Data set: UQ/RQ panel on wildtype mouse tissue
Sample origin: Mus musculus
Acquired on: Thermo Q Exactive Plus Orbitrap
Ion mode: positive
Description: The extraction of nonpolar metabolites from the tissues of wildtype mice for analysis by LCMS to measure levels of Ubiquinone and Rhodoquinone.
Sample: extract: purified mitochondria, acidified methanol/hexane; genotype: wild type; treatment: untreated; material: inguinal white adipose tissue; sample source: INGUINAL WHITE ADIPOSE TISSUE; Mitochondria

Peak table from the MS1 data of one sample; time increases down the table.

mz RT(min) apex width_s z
721.499 6.67 1.5e4 26 -
951.837 6.69 2.9e4 4 -
973.749 6.69 2.4e4 12 -
938.696 6.70 2.1e4 6 -
963.713 6.71 5.0e4 9 1
913.718 6.71 2.2e4 10 -
673.524 6.71 1.8e4 18 -
946.711 6.71 1.7e4 5 -
891.686 6.72 3.4e4 6 -
883.651 6.72 2.5e4 3 -
941.712 6.72 2.2e4 11 -
990.730 6.72 1.9e4 11 1
989.718 6.72 1.5e4 25 -
796.527 6.73 1.8e4 5 -
661.493 6.73 1.6e4 4 -
927.833 6.74 5.2e4 7 -
748.552 6.74 1.9e4 17 -
883.783 6.74 1.8e4 4 -
928.841 6.75 7.7e4 8 1
947.744 6.75 6.4e4 22 1
685.393 6.75 5.4e4 12 -
835.583 6.75 2.0e4 25 1
639.411 6.75 1.6e4 74 -
899.746 6.76 3.6e4 4 -
649.436 6.76 2.2e4 6 -
934.703 6.76 1.4e4 7 -
791.557 6.77 1.8e4 21 -
747.536 6.77 1.6e4 10 -
703.411 6.77 1.5e4 8 -
956.868 6.78 2.6e4 7 -
891.672 6.78 2.0e4 5 -
957.857 6.78 1.6e4 5 -
857.775 6.79 2.4e4 6 1
753.514 6.79 2.1e4 24 -
619.438 6.79 1.5e4 7 -
625.399 6.80 3.3e4 95 -
796.542 6.80 1.5e4 3 1
940.740 6.81 2.0e4 5 -
811.570 6.81 1.6e4 20 -
648.468 6.81 1.5e4 17 -
914.725 6.82 1.4e4 4 -
904.843 6.83 3.0e4 10 -
612.505 6.83 1.4e4 63 -
878.820 6.84 1.9e4 7 -
937.710 6.85 6.4e4 30 -
751.529 6.85 1.7e4 18 -
801.591 6.85 1.4e4 17 -
635.462 6.86 3.3e4 107 -
899.740 6.86 2.9e4 4 -
682.637 6.86 2.6e4 10 -
693.473 6.86 2.0e4 22 -
767.534 6.86 2.0e4 33 -
951.691 6.86 1.6e4 8 -
659.514 6.86 1.5e4 21 -
628.380 6.86 1.4e4 6 -
851.801 6.87 2.5e4 7 -
706.512 6.87 1.4e4 22 -
938.704 6.88 4.3e4 16 -
717.554 6.88 1.5e4 25 -
933.679 6.89 2.8e4 20 -
856.752 6.89 2.6e4 9 -
649.442 6.89 2.4e4 18 1
788.609 6.89 2.2e4 100 -
941.694 6.89 2.0e4 9 -
934.695 6.89 1.8e4 3 -
817.582 6.89 1.4e4 25 -
843.690 6.90 7.1e4 9 1
823.763 6.90 5.1e4 10 1
882.775 6.90 3.6e4 4 -
690.524 6.90 1.6e4 55 -
689.528 6.90 1.5e4 7 -
777.586 6.90 1.4e4 4 -
940.702 6.91 1.7e4 4 -
666.470 6.91 1.6e4 6 -
733.547 6.91 1.5e4 27 -
600.471 6.92 3.8e4 194 -
791.543 6.92 1.8e4 10 -
727.464 6.92 1.7e4 26 -
934.704 6.94 1.4e4 4 -
615.585 6.96 4.4e4 15 -
939.700 6.96 4.2e4 16 -
913.706 6.96 4.1e4 28 1
912.697 6.96 3.9e4 6 -
883.666 6.97 3.6e4 9 1
958.795 6.97 2.1e4 13 -
889.661 6.97 1.5e4 17 -
841.663 6.98 1.4e4 6 -
667.644 6.99 4.6e4 17 -
957.791 7.00 2.5e4 14 -
952.856 7.00 1.7e4 4 -
928.830 7.00 1.6e4 10 -
748.551 7.01 2.1e4 50 -
953.854 7.01 1.7e4 10 -
726.450 7.01 1.5e4 3 -
719.550 7.01 1.4e4 8 -
877.717 7.04 3.0e4 14 -
760.585 7.04 2.3e4 9 1
943.715 7.04 2.2e4 15 -
915.659 7.04 2.1e4 3 -
791.555 7.04 2.0e4 12 -
973.756 7.04 1.9e4 9 1
927.821 7.04 1.8e4 7 -
793.592 7.04 1.8e4 40 -
857.659 7.04 1.6e4 5 -
792.585 7.04 1.6e4 7 -
788.898 7.04 1.5e4 32 -
817.468 7.04 1.5e4 11 -
733.556 7.04 1.4e4 5 -
883.688 7.05 5.0e4 2 -
899.798 7.05 1.6e4 7 -
686.435 7.07 2.7e4 14 -
872.771 7.07 2.6e4 19 -
915.825 7.07 2.4e4 10 -
908.680 7.07 2.2e4 13 -
611.619 7.07 1.9e4 29 -
945.724 7.07 1.8e4 28 -
804.816 7.07 1.8e4 9 1
967.696 7.07 1.5e4 11 1
935.727 7.08 7.7e4 14 1
912.717 7.08 4.2e4 22 -
776.787 7.08 2.3e4 10 1
781.749 7.08 2.1e4 6 -
792.595 7.08 1.9e4 28 -
934.696 7.08 1.6e4 9 -
964.719 7.08 1.5e4 12 -
914.834 7.09 4.7e4 10 -
916.849 7.09 2.6e4 9 -
878.734 7.09 1.8e4 9 -
796.523 7.09 1.5e4 9 -
881.660 7.12 1.6e4 4 -
951.704 7.13 3.2e4 12 1
978.717 7.13 1.9e4 5 -
887.708 7.13 1.9e4 28 -
843.704 7.14 1.6e4 5 -
918.696 7.15 3.1e4 32 -
877.727 7.15 1.9e4 6 -
703.414 7.15 1.7e4 10 -
865.665 7.16 2.4e4 31 -
626.666 7.17 3.4e4 29 1
710.513 7.17 2.4e4 58 -
901.806 7.17 2.3e4 6 -
904.739 7.17 1.4e4 12 -
685.431 7.18 7.1e4 13 -
857.693 7.18 3.6e4 9 1
925.697 7.18 3.2e4 6 -
836.772 7.18 3.2e4 9 1
841.732 7.19 5.3e4 7 1
738.543 7.19 1.7e4 17 -
601.466 7.19 1.5e4 6 -
878.721 7.19 1.4e4 7 -
749.548 7.20 1.4e4 18 -
686.428 7.21 3.2e4 11 -
796.533 7.21 1.7e4 4 -
726.453 7.21 1.6e4 12 -
717.558 7.21 1.4e4 11 -
873.772 7.21 1.4e4 11 -
941.692 7.22 2.3e4 17 -
836.593 7.22 1.7e4 13 -
661.514 7.22 1.5e4 10 2
767.537 7.22 1.5e4 14 -
814.645 7.22 1.5e4 5 -
700.556 7.22 1.5e4 22 -
648.465 7.22 1.4e4 26 -
615.574 7.23 5.5e4 11 -
889.648 7.23 1.6e4 6 1
817.463 7.23 1.6e4 14 -
633.455 7.23 1.5e4 14 -
617.470 7.25 1.7e4 41 -
689.533 7.25 1.6e4 13 -
943.703 7.27 2.3e4 20 -
858.671 7.27 1.5e4 7 -
674.513 7.27 1.4e4 13 -
605.411 7.28 1.5e4 4 -
931.872 7.29 1.7e4 2 -
611.187 7.29 1.4e4 31 -
774.574 7.30 1.4e4 8 -
967.726 7.31 3.1e4 23 1
992.746 7.31 2.6e4 12 1
936.707 7.31 2.2e4 24 -
811.564 7.31 1.7e4 4 -
942.713 7.31 1.5e4 5 -
916.696 7.31 1.5e4 7 -
991.743 7.31 1.4e4 9 -
842.684 7.31 1.4e4 7 -
975.763 7.32 2.4e4 19 -
773.447 7.32 1.9e4 12 -
792.582 7.34 2.0e4 14 -
713.443 7.34 1.8e4 24 -
914.731 7.34 1.6e4 12 -
690.522 7.34 1.6e4 32 -
619.434 7.34 1.5e4 18 -
965.727 7.36 4.9e4 17 1
605.422 7.37 1.9e4 10 -
760.579 7.37 1.8e4 25 1
901.752 7.37 1.7e4 8 -
819.591 7.37 1.7e4 39 -
958.887 7.37 1.5e4 14 -
773.429 7.38 2.8e4 20 -
969.721 7.38 1.5e4 9 -
648.472 7.39 1.5e4 4 -
677.474 7.40 1.9e4 15 -
751.538 7.40 1.7e4 9 -
886.699 7.40 1.6e4 9 -
647.468 7.40 1.5e4 27 -
813.626 7.40 1.4e4 13 -
880.628 7.41 1.6e4 30 -
927.727 7.42 2.3e4 13 -
651.451 7.42 2.2e4 20 -
630.623 7.42 2.0e4 26 -
774.583 7.42 2.0e4 87 -
645.506 7.42 1.9e4 20 -
868.707 7.42 1.9e4 8 -
632.638 7.42 1.9e4 31 -
639.418 7.42 1.7e4 13 -
693.470 7.42 1.7e4 18 -
905.636 7.42 1.5e4 20 -
866.677 7.42 1.5e4 20 -
814.632 7.42 1.4e4 10 -
614.489 7.43 3.0e4 192 -
934.814 7.43 2.5e4 6 -
791.548 7.43 2.2e4 40 -
601.517 7.43 1.7e4 10 -
653.450 7.43 1.5e4 17 -
811.573 7.43 1.4e4 3 -
652.445 7.44 1.9e4 13 -
942.719 7.44 1.8e4 4 -
661.500 7.46 1.8e4 9 2
928.830 7.46 1.7e4 4 -
721.499 7.46 1.4e4 48 -
767.527 7.47 1.8e4 30 -
753.512 7.48 2.1e4 57 -
901.733 7.49 2.0e4 7 -
760.577 7.49 1.9e4 44 -
632.647 7.49 1.7e4 7 -
945.715 7.49 1.6e4 9 -
817.584 7.49 1.6e4 21 -
839.622 7.49 1.5e4 15 -
621.441 7.50 3.5e4 66 -
642.514 7.50 2.9e4 175 1
931.683 7.50 2.3e4 20 1
796.544 7.50 2.2e4 25 -
702.524 7.50 1.9e4 10 1
811.559 7.50 1.8e4 7 -
793.580 7.50 1.7e4 4 -
700.560 7.50 1.6e4 21 -
656.529 7.50 1.6e4 33 -
836.582 7.50 1.6e4 42 -
801.598 7.50 1.5e4 10 -
854.579 7.50 1.4e4 6 -
879.799 7.51 2.5e4 9 -
914.706 7.51 2.1e4 8 -
889.670 7.51 2.0e4 10 -
932.871 7.51 1.6e4 9 -
939.718 7.52 4.8e4 33 1
746.561 7.55 1.8e4 19 -
733.549 7.55 1.6e4 21 -
873.725 7.56 5.4e4 12 -
935.700 7.56 4.2e4 40 -
903.843 7.56 4.0e4 7 -
941.709 7.56 3.9e4 34 1
885.690 7.56 3.6e4 34 -
835.571 7.56 2.8e4 79 -
865.673 7.56 2.6e4 20 -
861.595 7.56 2.4e4 23 1
649.444 7.56 2.0e4 36 -
792.579 7.56 1.9e4 9 -
633.459 7.56 1.5e4 13 -
789.615 7.56 1.4e4 8 -
615.586 7.57 4.6e4 14 -
915.689 7.57 3.6e4 36 1
730.563 7.57 2.0e4 47 -
629.503 7.57 1.8e4 17 -
605.419 7.57 1.7e4 40 -
839.643 7.57 1.4e4 20 -
690.519 7.58 1.4e4 3 -
685.419 7.59 5.6e4 13 -
913.709 7.59 4.2e4 22 1
732.560 7.59 2.3e4 8 -
884.670 7.59 2.0e4 7 -
726.464 7.59 1.4e4 14 -
767.534 7.60 2.0e4 17 -
751.534 7.60 1.5e4 8 -
793.581 7.60 1.5e4 4 -
673.527 7.61 1.6e4 22 -
937.721 7.63 3.8e4 20 -
686.439 7.63 2.9e4 4 -
965.721 7.63 1.9e4 14 -
666.463 7.63 1.7e4 73 -
880.777 7.63 1.6e4 14 -
791.541 7.63 1.6e4 9 -
837.601 7.63 1.5e4 7 -
773.448 7.63 1.5e4 5 -
615.575 7.64 5.5e4 5 -
934.690 7.64 1.7e4 17 -
863.632 7.64 1.5e4 5 -
632.649 7.64 1.4e4 9 -
905.775 7.65 1.5e4 10 -
639.606 7.66 1.9e4 13 -
666.639 7.67 3.7e4 36 1
696.652 7.68 5.2e4 36 1
879.623 7.68 2.2e4 35 -
853.737 7.68 1.7e4 25 -
886.704 7.68 1.6e4 15 -
793.601 7.68 1.5e4 11 1
777.585 7.68 1.5e4 14 -
717.554 7.68 1.4e4 40 -
842.676 7.68 1.4e4 20 -
640.592 7.69 3.2e4 133 -
669.625 7.69 2.7e4 86 -
689.525 7.70 1.6e4 38 -
944.701 7.70 1.6e4 6 -
638.603 7.71 4.0e4 6 -
732.554 7.71 2.0e4 9 -
792.591 7.71 2.0e4 17 -
874.792 7.72 3.1e4 25 1
907.671 7.72 2.6e4 7 1
936.711 7.72 2.4e4 21 -
929.690 7.72 1.5e4 14 -
817.464 7.72 1.4e4 43 -
677.484 7.73 2.0e4 20 -
641.593 7.73 1.6e4 19 -
929.676 7.73 1.5e4 7 -
937.727 7.75 4.9e4 20 -
872.755 7.75 2.7e4 14 -
727.461 7.75 1.7e4 40 1
693.474 7.75 1.4e4 4 -
914.739 7.76 1.8e4 6 -
793.586 7.76 1.8e4 7 -
878.813 7.76 1.8e4 31 -
886.696 7.76 1.7e4 13 -
630.627 7.76 1.6e4 6 -
814.638 7.76 1.5e4 27 -
904.834 7.76 1.5e4 7 -
749.552 7.77 1.4e4 8 -
638.615 7.78 3.3e4 25 -
690.532 7.78 1.6e4 7 -
773.445 7.79 2.0e4 14 -
601.467 7.79 1.8e4 5 -
916.850 7.80 2.7e4 9 1
793.601 7.81 1.7e4 10 -
744.581 7.81 1.5e4 45 -
953.717 7.82 2.0e4 6 -
918.875 7.82 1.5e4 7 -
890.821 7.83 4.7e4 12 1
938.740 7.83 3.5e4 18 -
871.729 7.83 3.5e4 9 -
866.676 7.83 1.9e4 29 -
889.659 7.83 1.9e4 45 -
909.684 7.84 6.1e4 30 1
733.548 7.84 1.6e4 11 -
639.605 7.84 1.6e4 6 -
928.712 7.84 1.4e4 13 -
693.482 7.85 1.6e4 10 -
869.725 7.86 4.1e4 6 -
796.526 7.86 1.8e4 3 -
940.714 7.87 1.6e4 4 -
927.709 7.88 2.1e4 14 -
914.730 7.88 1.8e4 3 -
887.716 7.88 1.6e4 12 -
864.811 7.88 1.6e4 3 1
905.771 7.88 1.4e4 6 -
885.695 7.90 4.0e4 28 -
792.590 7.90 2.4e4 11 -
857.664 7.90 1.8e4 8 -
673.536 7.90 1.6e4 6 -
953.726 7.90 1.4e4 9 -
939.719 7.93 2.8e4 21 1
864.807 7.93 2.3e4 8 -
908.675 7.93 2.0e4 5 -
817.587 7.93 1.8e4 8 -
934.704 7.93 1.7e4 9 -
801.592 7.93 1.6e4 9 -
689.528 7.93 1.5e4 11 -
796.543 7.93 1.4e4 6 -
906.869 7.94 2.5e4 7 -
682.484 7.95 2.1e4 17 -
886.726 7.96 2.1e4 8 -
775.573 7.96 1.5e4 28 -
648.470 7.99 1.4e4 7 -
702.536 8.01 1.9e4 7 -
899.759 8.01 1.8e4 3 -
601.477 8.01 1.7e4 12 -
881.796 8.01 1.6e4 2 -
853.739 8.01 1.5e4 2 -
944.714 8.01 1.8e4 31 -
903.735 8.01 1.7e4 3 -
934.709 8.01 1.7e4 1 -
882.642 8.01 1.5e4 4 -
941.711 8.01 2.1e4 1 -
645.507 8.01 2.0e4 40 -
889.661 8.01 2.0e4 1 1
629.502 8.01 1.6e4 10 -
689.536 8.01 1.6e4 3 -
732.556 8.01 2.1e4 19 -
796.526 8.02 1.6e4 5 -
811.563 8.02 1.9e4 14 -
748.546 8.02 1.8e4 8 -
881.636 8.02 1.4e4 12 -
839.628 8.02 1.4e4 2 -
906.843 8.03 2.3e4 3 -
